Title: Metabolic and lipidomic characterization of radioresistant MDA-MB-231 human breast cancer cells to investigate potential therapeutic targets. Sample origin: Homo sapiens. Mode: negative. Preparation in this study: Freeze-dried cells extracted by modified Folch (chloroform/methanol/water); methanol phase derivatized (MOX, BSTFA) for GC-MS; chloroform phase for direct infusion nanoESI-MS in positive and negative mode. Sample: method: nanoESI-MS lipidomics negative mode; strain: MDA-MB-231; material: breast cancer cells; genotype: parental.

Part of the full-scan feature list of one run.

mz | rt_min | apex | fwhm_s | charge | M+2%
749.6 | 0.71 | 2.2e3 | 5 | - | -
667.2 | 0.71 | 2.1e3 | 5 | - | -
817.5 | 0.71 | 1.9e3 | 2 | - | -
769.5 | 0.71 | 1.8e3 | 1 | - | -
732.7 | 0.71 | 1.8e3 | 1 | - | -
659.9 | 0.71 | 1.7e3 | 2 | - | -
620.8 | 0.71 | 1.7e3 | 1 | - | -
1030.4 | 0.71 | 1.7e3 | 8 | - | -
693.4 | 0.71 | 1.6e3 | 2 | - | -
1055.1 | 0.71 | 1.5e3 | 1 | - | -
864.7 | 0.71 | 4.2e3 | 8 | 1 | -
589.1 | 0.71 | 3.6e3 | 3 | - | -
1038.7 | 0.71 | 3.2e3 | 1 | - | -
1014.6 | 0.71 | 2.5e3 | 6 | - | -
745.6 | 0.71 | 2.4e3 | 4 | - | -
1070.2 | 0.71 | 2.1e3 | 1 | - | -
548.4 | 0.71 | 2.1e3 | 4 | - | -
1085.9 | 0.71 | 2.1e3 | 2 | - | -
657.1 | 0.71 | 2.1e3 | 1 | - | -
622.4 | 0.71 | 2.0e3 | 5 | - | -
840.4 | 0.71 | 2.0e3 | 3 | - | -
626.5 | 0.71 | 1.7e3 | 1 | - | -
654.1 | 0.71 | 1.5e3 | 1 | - | -
891.5 | 0.71 | 1.5e3 | 1 | - | -
1114.5 | 0.71 | 1.4e3 | 1 | - | -
575.9 | 0.71 | 3.2e3 | 4 | - | -
766.6 | 0.71 | 2.6e3 | 5 | - | -
1089.0 | 0.71 | 1.7e3 | 4 | - | -
604.0 | 0.71 | 1.7e3 | 2 | - | -
866.5 | 0.71 | 1.6e3 | 2 | - | -
1094.7 | 0.71 | 1.5e3 | 1 | - | -
776.3 | 0.71 | 3.2e3 | 2 | - | -
776.6 | 0.71 | 3.1e3 | 5 | - | -
592.8 | 0.71 | 2.6e3 | 3 | - | -
846.5 | 0.71 | 2.4e3 | 3 | - | -
512.3 | 0.71 | 2.3e3 | 3 | - | -
986.6 | 0.71 | 1.9e3 | 3 | - | -
763.4 | 0.71 | 1.8e3 | 3 | - | -
1053.8 | 0.71 | 1.5e3 | 2 | - | -
660.6 | 0.71 | 1.4e3 | 1 | - | -
1091.8 | 0.71 | 1.3e3 | 1 | - | -
550.5 | 0.72 | 3.1e3 | 2 | - | -
1038.3 | 0.72 | 2.8e3 | 5 | - | -
733.5 | 0.72 | 2.2e3 | 1 | - | -
693.5 | 0.72 | 2.0e3 | 3 | - | -
638.3 | 0.72 | 2.0e3 | 3 | - | -
605.4 | 0.72 | 2.0e3 | 2 | - | -
1060.7 | 0.72 | 1.9e3 | 1 | - | -
796.5 | 0.72 | 1.9e3 | 1 | - | -
649.2 | 0.72 | 1.8e3 | 2 | - | -
597.7 | 0.72 | 3.4e3 | 14 | - | -
590.5 | 0.72 | 3.3e3 | 2 | - | -
1042.2 | 0.72 | 3.0e3 | 3 | 1 | -
722.7 | 0.72 | 2.6e3 | 1 | - | -
600.6 | 0.72 | 2.5e3 | 3 | - | -
627.2 | 0.72 | 1.8e3 | 1 | - | -
782.6 | 0.72 | 1.7e3 | 1 | - | -
1045.5 | 0.72 | 1.5e3 | 1 | - | -
1075.8 | 0.72 | 1.3e3 | 1 | - | -
1016.4 | 0.72 | 1.3e3 | 1 | - | -
805.6 | 0.72 | 3.9e3 | 12 | - | -
576.0 | 0.72 | 3.8e3 | 3 | - | -
1067.5 | 0.72 | 3.3e3 | 4 | - | -
533.2 | 0.72 | 3.0e3 | 3 | - | -
813.7 | 0.72 | 2.3e3 | 2 | - | -
913.6 | 0.72 | 2.3e3 | 1 | 1 | -
575.5 | 0.72 | 2.3e3 | 6 | - | -
1014.0 | 0.72 | 2.2e3 | 1 | - | -
804.7 | 0.72 | 2.0e3 | 1 | - | -
645.2 | 0.72 | 1.9e3 | 2 | - | -
532.7 | 0.72 | 1.9e3 | 2 | - | -
404.2 | 0.72 | 1.8e3 | 2 | - | -
890.6 | 0.72 | 1.7e3 | 1 | - | -
636.9 | 0.72 | 1.7e3 | 2 | - | -
555.0 | 0.72 | 1.6e3 | 1 | - | -
604.8 | 0.72 | 1.5e3 | 1 | - | -
704.4 | 0.72 | 1.3e3 | 1 | - | -
835.0 | 0.72 | 3.5e3 | 5 | - | -
1039.4 | 0.72 | 3.1e3 | 27 | - | -
762.7 | 0.72 | 2.7e3 | 4 | - | -
631.8 | 0.72 | 2.7e3 | 1 | - | -
624.4 | 0.72 | 2.4e3 | 7 | - | -
648.4 | 0.72 | 2.4e3 | 1 | - | -
1036.7 | 0.72 | 2.1e3 | 7 | - | -
555.9 | 0.72 | 1.7e3 | 1 | - | -
1098.9 | 0.72 | 1.6e3 | 1 | - | -
602.0 | 0.72 | 1.6e3 | 3 | - | -
688.3 | 0.72 | 1.3e3 | 1 | - | -
524.5 | 0.72 | 1.3e3 | 1 | - | -
762.1 | 0.73 | 3.1e3 | 3 | - | -
599.1 | 0.73 | 2.5e3 | 7 | - | -
641.2 | 0.73 | 2.5e3 | 7 | - | -
1043.5 | 0.73 | 2.3e3 | 2 | - | -
623.0 | 0.73 | 2.2e3 | 2 | - | -
1030.9 | 0.73 | 2.2e3 | 3 | - | -
639.0 | 0.73 | 1.9e3 | 3 | - | -
860.5 | 0.73 | 1.7e3 | 2 | - | -
872.7 | 0.73 | 1.6e3 | 2 | - | -
909.6 | 0.73 | 1.5e3 | 2 | - | -
857.5 | 0.73 | 1.5e3 | 1 | - | -
659.4 | 0.73 | 1.4e3 | 1 | - | -
646.9 | 0.73 | 1.3e3 | 1 | - | -
631.3 | 0.73 | 3.2e3 | 3 | - | -
722.5 | 0.73 | 3.0e3 | 4 | 1 | -
557.5 | 0.73 | 2.7e3 | 3 | - | -
1012.6 | 0.73 | 2.6e3 | 8 | - | -
1056.2 | 0.73 | 2.0e3 | 1 | - | -
830.7 | 0.73 | 1.9e3 | 2 | - | -
742.7 | 0.73 | 1.8e3 | 1 | - | -
810.8 | 0.73 | 1.8e3 | 1 | - | -
1077.4 | 0.73 | 1.8e3 | 1 | - | -
865.6 | 0.73 | 1.8e3 | 6 | - | -
581.2 | 0.73 | 3.6e3 | 4 | - | -
834.6 | 0.73 | 3.1e3 | 3 | - | -
581.8 | 0.73 | 3.1e3 | 3 | - | -
599.9 | 0.73 | 2.8e3 | 1 | - | -
1068.3 | 0.73 | 2.7e3 | 3 | - | -
746.8 | 0.73 | 2.4e3 | 4 | - | -
1061.3 | 0.73 | 2.4e3 | 5 | - | -
891.0 | 0.73 | 2.2e3 | 1 | - | -
656.0 | 0.73 | 2.2e3 | 3 | - | -
1071.0 | 0.73 | 1.9e3 | 3 | - | -
634.6 | 0.73 | 1.8e3 | 2 | - | -
1034.2 | 0.73 | 1.5e3 | 1 | - | -
629.5 | 0.73 | 1.5e3 | 1 | - | -
1046.6 | 0.73 | 1.5e3 | 1 | - | -
638.6 | 0.73 | 1.4e3 | 2 | - | -
593.2 | 0.73 | 3.3e3 | 2 | - | -
784.6 | 0.73 | 3.0e3 | 2 | - | -
551.3 | 0.73 | 3.0e3 | 5 | - | -
634.3 | 0.73 | 2.6e3 | 9 | - | -
883.6 | 0.73 | 2.5e3 | 2 | 1 | -
843.5 | 0.73 | 2.4e3 | 2 | - | -
621.1 | 0.73 | 2.0e3 | 5 | - | -
1033.6 | 0.73 | 2.0e3 | 2 | - | -
812.9 | 0.73 | 2.0e3 | 2 | - | -
659.1 | 0.73 | 2.0e3 | 4 | - | -
523.2 | 0.73 | 1.9e3 | 2 | - | -
637.9 | 0.73 | 1.9e3 | 3 | - | -
771.7 | 0.73 | 1.8e3 | 6 | - | -
1079.8 | 0.73 | 1.8e3 | 1 | - | -
656.3 | 0.73 | 1.8e3 | 1 | - | -
618.5 | 0.73 | 1.7e3 | 2 | - | -
604.3 | 0.73 | 1.7e3 | 2 | - | -
1031.5 | 0.73 | 1.6e3 | 1 | - | -
809.6 | 0.73 | 4.2e3 | 4 | - | -
790.6 | 0.73 | 4.1e3 | 2 | 1 | -
632.6 | 0.73 | 3.6e3 | 2 | - | -
540.3 | 0.73 | 3.6e3 | 3 | - | -
613.9 | 0.73 | 3.1e3 | 2 | - | -
626.2 | 0.73 | 3.1e3 | 5 | - | -
1068.7 | 0.73 | 3.0e3 | 6 | - | -
837.8 | 0.73 | 2.7e3 | 2 | - | -
569.3 | 0.73 | 2.6e3 | 5 | - | -
508.2 | 0.73 | 2.5e3 | 4 | - | -
845.5 | 0.73 | 2.4e3 | 3 | - | -
732.3 | 0.73 | 2.4e3 | 6 | - | -
548.1 | 0.73 | 2.3e3 | 5 | - | -
744.6 | 0.73 | 2.2e3 | 4 | - | -
644.2 | 0.73 | 2.1e3 | 2 | - | -
619.2 | 0.73 | 2.1e3 | 2 | - | -
782.8 | 0.73 | 2.0e3 | 2 | - | -
1086.8 | 0.73 | 2.0e3 | 1 | - | -
1076.7 | 0.73 | 1.7e3 | 1 | - | -
601.5 | 0.73 | 1.7e3 | 4 | - | -
720.6 | 0.73 | 1.7e3 | 2 | - | -
1052.5 | 0.73 | 1.6e3 | 2 | - | -
655.3 | 0.73 | 1.6e3 | 2 | - | -
624.8 | 0.73 | 1.5e3 | 2 | - | -
869.8 | 0.73 | 1.4e3 | 2 | - | -
482.4 | 0.73 | 1.4e3 | 3 | - | -
558.2 | 0.74 | 4.2e3 | 1 | - | -
784.8 | 0.74 | 4.2e3 | 3 | - | -
805.6 | 0.74 | 3.8e3 | 2 | - | -
613.2 | 0.74 | 3.7e3 | 7 | - | -
1066.3 | 0.74 | 3.1e3 | 2 | - | -
1042.8 | 0.74 | 3.0e3 | 10 | 1 | -
832.4 | 0.74 | 2.8e3 | 2 | - | -
721.6 | 0.74 | 2.8e3 | 6 | - | -
805.1 | 0.74 | 2.7e3 | 3 | - | -
623.1 | 0.74 | 2.6e3 | 2 | - | -
570.4 | 0.74 | 2.6e3 | 2 | - | -
1038.9 | 0.74 | 2.4e3 | 2 | - | -
1088.2 | 0.74 | 2.3e3 | 4 | - | -
822.5 | 0.74 | 2.1e3 | 4 | - | -
657.0 | 0.74 | 2.1e3 | 2 | - | -
625.8 | 0.74 | 2.0e3 | 2 | - | -
1044.6 | 0.74 | 1.8e3 | 2 | - | -
658.1 | 0.74 | 1.7e3 | 2 | - | -
1034.9 | 0.74 | 1.7e3 | 5 | - | -
859.7 | 0.74 | 1.7e3 | 3 | - | -
644.5 | 0.74 | 1.4e3 | 1 | - | -
750.7 | 0.74 | 3.5e3 | 3 | 1 | -
666.2 | 0.74 | 3.4e3 | 1 | - | -
591.3 | 0.74 | 3.4e3 | 4 | - | -
818.0 | 0.74 | 3.1e3 | 1 | - | -
837.6 | 0.74 | 3.0e3 | 6 | 1 | -
722.7 | 0.74 | 2.9e3 | 2 | - | -
636.1 | 0.74 | 2.7e3 | 7 | - | -
862.0 | 0.74 | 2.6e3 | 1 | - | -
1061.6 | 0.74 | 2.4e3 | 3 | 1 | -
639.6 | 0.74 | 2.1e3 | 2 | - | -
625.2 | 0.74 | 1.9e3 | 2 | - | -
574.1 | 0.74 | 1.9e3 | 2 | - | -
782.3 | 0.74 | 1.8e3 | 4 | - | -
840.3 | 0.74 | 1.7e3 | 1 | - | -
716.7 | 0.74 | 1.5e3 | 1 | - | -
772.5 | 0.74 | 1.5e3 | 2 | - | -
808.6 | 0.74 | 3.6e3 | 1 | - | -
614.2 | 0.74 | 3.5e3 | 3 | - | -
836.8 | 0.74 | 3.4e3 | 2 | - | -
597.4 | 0.74 | 3.2e3 | 2 | - | -
1062.3 | 0.74 | 3.0e3 | 2 | - | -
810.6 | 0.74 | 2.9e3 | 7 | 1 | -
624.1 | 0.74 | 2.6e3 | 7 | - | -
507.2 | 0.74 | 2.5e3 | 6 | - | -
820.5 | 0.74 | 2.4e3 | 2 | - | -
631.8 | 0.74 | 2.4e3 | 2 | - | -
484.3 | 0.74 | 2.1e3 | 6 | - | -
1012.6 | 0.74 | 2.1e3 | 1 | - | -
821.5 | 0.74 | 2.1e3 | 2 | - | -
849.6 | 0.74 | 2.0e3 | 1 | - | -
778.7 | 0.74 | 1.9e3 | 2 | - | -
1058.9 | 0.74 | 1.9e3 | 2 | - | -
483.1 | 0.74 | 1.8e3 | 1 | - | -
984.9 | 0.74 | 1.7e3 | 2 | - | -
1078.2 | 0.74 | 1.7e3 | 2 | - | -
752.5 | 0.74 | 1.5e3 | 2 | - | -
875.5 | 0.74 | 1.2e3 | 1 | - | -
508.4 | 0.74 | 2.9e3 | 1 | - | -
775.8 | 0.74 | 2.9e3 | 7 | - | -
805.9 | 0.74 | 2.8e3 | 3 | - | -
635.3 | 0.74 | 2.4e3 | 1 | - | -
776.8 | 0.74 | 2.3e3 | 4 | - | -
774.6 | 0.74 | 2.3e3 | 3 | - | -
581.4 | 0.74 | 2.3e3 | 1 | - | -
623.4 | 0.74 | 2.2e3 | 8 | - | -
648.8 | 0.74 | 2.1e3 | 1 | - | -
507.9 | 0.74 | 2.1e3 | 3 | - | -
628.9 | 0.74 | 2.0e3 | 1 | - | -
576.6 | 0.74 | 2.0e3 | 2 | - | -
1010.6 | 0.74 | 1.9e3 | 1 | - | -
1063.0 | 0.74 | 1.9e3 | 1 | - | -
817.5 | 0.74 | 1.7e3 | 1 | - | -
627.1 | 0.74 | 1.5e3 | 1 | - | -
1047.0 | 0.74 | 1.5e3 | 2 | - | -
1056.9 | 0.74 | 1.5e3 | 1 | - | -
590.5 | 0.74 | 3.4e3 | 1 | - | -
790.1 | 0.74 | 3.3e3 | 1 | - | -
591.4 | 0.74 | 3.1e3 | 2 | - | -
533.2 | 0.74 | 2.7e3 | 1 | - | -
1069.2 | 0.74 | 2.6e3 | 3 | 1 | -
792.6 | 0.74 | 2.5e3 | 2 | - | -
1041.9 | 0.74 | 2.4e3 | 1 | - | -
644.2 | 0.74 | 2.3e3 | 1 | 1 | -
732.4 | 0.74 | 2.3e3 | 3 | - | -
765.5 | 0.74 | 2.2e3 | 7 | - | -
1036.9 | 0.74 | 2.1e3 | 2 | - | -
839.5 | 0.74 | 2.1e3 | 1 | - | -
812.4 | 0.74 | 1.8e3 | 1 | - | -
575.1 | 0.74 | 1.7e3 | 1 | - | -
815.7 | 0.74 | 1.7e3 | 1 | - | -
627.3 | 0.74 | 1.6e3 | 1 | - | -
871.8 | 0.74 | 1.6e3 | 2 | - | -
604.6 | 0.74 | 1.6e3 | 1 | - | -
861.7 | 0.75 | 3.7e3 | 4 | - | -
533.1 | 0.75 | 3.2e3 | 2 | - | -
1065.1 | 0.75 | 3.1e3 | 2 | 1 | -
1041.7 | 0.75 | 2.9e3 | 2 | - | -
911.7 | 0.75 | 2.7e3 | 4 | - | -
804.6 | 0.75 | 2.5e3 | 2 | - | -
732.6 | 0.75 | 2.4e3 | 1 | - | -
626.5 | 0.75 | 2.3e3 | 3 | - | -
1045.4 | 0.75 | 2.2e3 | 1 | - | -
1087.6 | 0.75 | 2.1e3 | 5 | - | -
766.7 | 0.75 | 2.1e3 | 2 | - | -
773.7 | 0.75 | 2.1e3 | 4 | - | -
749.7 | 0.75 | 2.1e3 | 3 | - | -
1029.7 | 0.75 | 1.9e3 | 1 | - | -
783.1 | 0.75 | 1.8e3 | 1 | - | -
623.7 | 0.75 | 1.8e3 | 1 | - | -
802.5 | 0.75 | 1.7e3 | 1 | - | -
620.6 | 0.75 | 1.7e3 | 1 | - | -
1011.2 | 0.75 | 1.7e3 | 1 | - | -
913.7 | 0.75 | 1.7e3 | 1 | - | -
859.3 | 0.75 | 1.6e3 | 1 | - | -
576.3 | 0.75 | 4.0e3 | 3 | - | -
557.2 | 0.75 | 3.8e3 | 4 | - | -
889.7 | 0.75 | 3.8e3 | 3 | - | -
508.8 | 0.75 | 3.7e3 | 1 | - | -
748.3 | 0.75 | 3.1e3 | 1 | - | -
614.4 | 0.75 | 2.9e3 | 4 | - | -
640.0 | 0.75 | 2.8e3 | 2 | - | -
1039.3 | 0.75 | 2.5e3 | 1 | - | -
1088.7 | 0.75 | 2.4e3 | 7 | - | -
648.2 | 0.75 | 2.3e3 | 4 | - | -
1013.9 | 0.75 | 2.1e3 | 2 | - | -
636.2 | 0.75 | 2.1e3 | 1 | - | -
777.6 | 0.75 | 2.0e3 | 2 | - | -
600.8 | 0.75 | 2.0e3 | 1 | - | -
1034.4 | 0.75 | 2.0e3 | 1 | - | -
1077.7 | 0.75 | 2.0e3 | 2 | - | -
551.7 | 0.75 | 1.9e3 | 1 | - | -
605.9 | 0.75 | 1.8e3 | 1 | - | -
647.1 | 0.75 | 1.8e3 | 2 | - | -
1031.2 | 0.75 | 1.8e3 | 1 | - | -
1032.8 | 0.75 | 1.5e3 | 1 | - | -
849.0 | 0.75 | 1.5e3 | 1 | - | -
870.6 | 0.75 | 1.5e3 | 1 | - | -
522.9 | 0.75 | 1.4e3 | 1 | - | -
806.4 | 0.75 | 3.5e3 | 2 | - | -
831.0 | 0.75 | 2.8e3 | 2 | - | -
614.6 | 0.75 | 2.6e3 | 1 | - | -
1088.3 | 0.75 | 2.6e3 | 2 | - | -
599.7 | 0.75 | 2.5e3 | 4 | - | -
598.4 | 0.75 | 2.4e3 | 3 | - | -
1038.0 | 0.75 | 2.1e3 | 1 | - | -
1085.8 | 0.75 | 2.0e3 | 2 | - | -
1037.4 | 0.75 | 2.0e3 | 1 | - | -
1061.7 | 0.75 | 1.9e3 | 1 | - | -
1085.4 | 0.75 | 1.8e3 | 1 | - | -
636.6 | 0.75 | 1.7e3 | 1 | - | -
834.4 | 0.75 | 4.1e3 | 5 | - | -
863.8 | 0.75 | 3.5e3 | 2 | - | -
832.2 | 0.75 | 3.5e3 | 12 | - | -
1064.8 | 0.75 | 3.4e3 | 12 | 1 | -
579.4 | 0.75 | 3.1e3 | 3 | - | -
834.0 | 0.75 | 2.8e3 | 1 | - | -
642.1 | 0.75 | 2.8e3 | 5 | - | -
819.6 | 0.75 | 2.6e3 | 1 | - | -
816.7 | 0.75 | 2.5e3 | 3 | - | -
1064.0 | 0.75 | 2.5e3 | 1 | - | -
791.6 | 0.75 | 2.5e3 | 3 | - | -
556.3 | 0.75 | 2.3e3 | 1 | - | -
635.1 | 0.75 | 2.2e3 | 2 | - | -
589.6 | 0.75 | 2.1e3 | 1 | - | -
1090.7 | 0.75 | 2.0e3 | 2 | - | -
764.6 | 0.75 | 1.9e3 | 1 | - | -
1084.7 | 0.75 | 1.8e3 | 2 | - | -
659.6 | 0.75 | 1.7e3 | 1 | - | -
844.9 | 0.75 | 1.5e3 | 1 | - | -
1060.6 | 0.75 | 1.4e3 | 1 | - | -
811.1 | 0.76 | 3.5e3 | 5 | - | -
537.0 | 0.77 | 9.2e2 | 1 | 1 | -
786.0 | 0.77 | 8.9e2 | 1 | 1 | -
584.8 | 1.39 | 4.0e3 | 4 | 1 | -
537.1 | 1.39 | 3.7e3 | 4 | - | -
594.2 | 1.39 | 2.5e3 | 4 | 1 | -
564.1 | 1.39 | 2.4e3 | 3 | - | -
587.0 | 1.39 | 2.3e3 | 3 | 1 | -
565.4 | 1.39 | 2.3e3 | 3 | - | -
786.3 | 1.39 | 2.3e3 | 4 | 1 | -
785.9 | 1.39 | 2.2e3 | 4 | 1 | -
565.0 | 1.39 | 2.1e3 | 4 | - | -
583.2 | 1.39 | 1.9e3 | 4 | - | -
582.8 | 1.39 | 1.8e3 | 4 | - | -
566.2 | 1.39 | 1.7e3 | 3 | 1 | -
616.1 | 1.39 | 1.6e3 | 4 | - | -
586.4 | 1.39 | 1.6e3 | 3 | 1 | -
608.4 | 1.39 | 1.6e3 | 4 | - | -
565.9 | 1.39 | 1.5e3 | 4 | 1 | -
786.7 | 1.39 | 1.4e3 | 3 | 1 | -
807.8 | 1.39 | 1.4e3 | 3 | - | -
564.6 | 1.39 | 1.4e3 | 3 | - | -
610.1 | 1.39 | 1.2e3 | 4 | - | -
608.0 | 1.39 | 1.2e3 | 4 | - | -
535.8 | 1.39 | 1.2e3 | 4 | - | -
609.7 | 1.39 | 1.1e3 | 4 | - | -
577.8 | 1.39 | 1.1e3 | 6 | - | -
589.0 | 1.39 | 1.1e3 | 3 | 1 | -
760.6 | 1.39 | 1.0e3 | 4 | 1 | -
760.0 | 1.39 | 1.0e3 | 4 | 1 | -
578.1 | 1.39 | 9.9e2 | 4 | - | -
788.9 | 1.39 | 9.6e2 | 3 | 1 | -
540.1 | 1.39 | 9.5e2 | 3 | - | -
600.0 | 1.39 | 9.4e2 | 4 | - | -
580.8 | 1.39 | 9.4e2 | 4 | - | -
611.9 | 1.39 | 9.1e2 | 4 | - | -
785.3 | 1.39 | 8.8e2 | 4 | - | -
538.7 | 1.39 | 8.8e2 | 4 | 1 | 16
583.5 | 1.39 | 8.6e2 | 4 | - | -
807.4 | 1.39 | 8.5e2 | 3 | - | -
538.9 | 1.39 | 8.3e2 | 5 | 1 | -
784.7 | 1.39 | 8.1e2 | 4 | - | -
616.8 | 1.39 | 8.0e2 | 4 | - | -
576.1 | 1.39 | 7.7e2 | 4 | - | -
592.0 | 1.39 | 7.7e2 | 3 | - | -
634.8 | 1.39 | 7.3e2 | 4 | - | -
580.2 | 1.39 | 7.3e2 | 4 | - | -
594.2 | 1.50 | 3.7e3 | 2 | 1 | -
584.5 | 1.50 | 3.6e3 | 2 | - | -
561.0 | 1.50 | 3.2e3 | 2 | - | -
586.9 | 1.50 | 2.7e3 | 2 | 1 | -
615.9 | 1.50 | 2.6e3 | 3 | - | -
564.8 | 1.50 | 2.5e3 | 4 | - | -
565.3 | 1.50 | 2.4e3 | 4 | - | -
568.2 | 1.50 | 2.3e3 | 5 | - | -
566.0 | 1.50 | 2.3e3 | 2 | 1 | -
566.4 | 1.50 | 2.2e3 | 5 | - | -
509.1 | 1.50 | 2.2e3 | 2 | - | -
